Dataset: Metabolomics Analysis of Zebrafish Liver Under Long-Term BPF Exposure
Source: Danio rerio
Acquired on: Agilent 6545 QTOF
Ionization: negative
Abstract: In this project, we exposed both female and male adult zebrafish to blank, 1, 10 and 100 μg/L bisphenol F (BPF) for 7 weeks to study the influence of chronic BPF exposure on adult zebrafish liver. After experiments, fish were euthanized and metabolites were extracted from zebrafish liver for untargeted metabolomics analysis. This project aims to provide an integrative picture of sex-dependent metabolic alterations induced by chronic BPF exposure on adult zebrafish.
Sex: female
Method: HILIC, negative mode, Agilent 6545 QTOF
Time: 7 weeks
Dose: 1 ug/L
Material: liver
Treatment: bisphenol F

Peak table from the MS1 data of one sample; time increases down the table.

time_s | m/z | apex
7 | 85.0 | 3.4e2
12 | 196.0 | 3.1e2
28 | 85.0 | 2.9e2
38 | 136.0 | 3.5e2
40 | 101.0 | 2.6e2
41 | 143.1 | 4.1e2
41 | 101.1 | 3.8e2
42 | 238.1 | 3.3e2
44 | 210.9 | 3.7e2
44 | 173.0 | 2.7e2
45 | 256.2 | 3.4e2
45 | 411.1 | 2.8e2
47 | 474.8 | 3.0e2
48 | 335.9 | 3.1e2
49 | 343.1 | 4.3e2
49 | 414.9 | 3.5e2
50 | 174.0 | 4.0e2
50 | 194.9 | 3.4e2
51 | 150.0 | 2.6e2
56 | 337.2 | 4.1e2
58 | 820.5 | 3.5e2
59 | 459.3 | 3.8e2
60 | 254.2 | 3.9e2
60 | 381.2 | 2.9e2
61 | 513.3 | 3.3e2
62 | 371.3 | 4.0e2
62 | 401.3 | 3.7e2
62 | 299.3 | 3.0e2
63 | 776.5 | 4.2e2
63 | 205.2 | 3.3e2
64 | 716.5 | 3.3e2
65 | 832.6 | 4.1e2
65 | 838.5 | 3.9e2
65 | 834.6 | 3.8e2
68 | 545.3 | 3.4e2
72 | 381.2 | 4.3e2
73 | 85.0 | 4.2e2
80 | 140.1 | 4.3e2
80 | 229.1 | 4.1e2
80 | 173.0 | 3.8e2
80 | 147.0 | 3.0e2
83 | 232.9 | 4.3e2
83 | 214.0 | 3.8e2
84 | 346.9 | 4.0e2
84 | 312.2 | 2.6e2
85 | 107.9 | 4.0e2
86 | 336.9 | 4.1e2
88 | 196.9 | 3.3e2
88 | 742.4 | 2.7e2
96 | 121.0 | 3.1e2
96 | 284.3 | 2.8e2
99 | 75.0 | 2.8e2
100 | 312.2 | 4.0e2
101 | 890.5 | 3.6e2
102 | 818.5 | 4.2e2
102 | 106.0 | 3.1e2
102 | 841.5 | 2.8e2
102 | 764.5 | 2.3e2
103 | 762.5 | 4.3e2
103 | 966.0 | 3.0e2
103 | 846.6 | 2.9e2
103 | 885.5 | 2.7e2
104 | 883.5 | 4.2e2
104 | 834.5 | 2.6e2
105 | 869.6 | 4.2e2
106 | 150.0 | 3.8e2
107 | 381.2 | 2.9e2
111 | 93.0 | 4.2e2
111 | 125.9 | 4.1e2
117 | 81.0 | 3.7e2
117 | 485.1 | 3.5e2
117 | 339.2 | 3.5e2
121 | 284.3 | 4.0e2
122 | 183.0 | 3.8e2
124 | 105.0 | 2.8e2
128 | 256.2 | 4.1e2
132 | 101.0 | 3.8e2
132 | 231.6 | 3.5e2
133 | 161.0 | 3.0e2
138 | 106.0 | 3.5e2
139 | 89.0 | 3.4e2
144 | 256.2 | 3.2e2
146 | 208.0 | 3.8e2
148 | 339.2 | 3.0e2
150 | 343.1 | 3.4e2
150 | 537.2 | 3.2e2
150 | 167.1 | 2.6e2
150 | 238.1 | 2.5e2
151 | 485.1 | 3.5e2
152 | 335.9 | 2.7e2
153 | 85.0 | 3.6e2
155 | 93.0 | 2.9e2
156 | 284.3 | 3.2e2
159 | 236.0 | 3.4e2
160 | 313.9 | 3.2e2
160 | 150.0 | 2.9e2
162 | 328.1 | 3.2e2
163 | 89.0 | 4.2e2
163 | 254.0 | 2.5e2
164 | 329.1 | 3.0e2
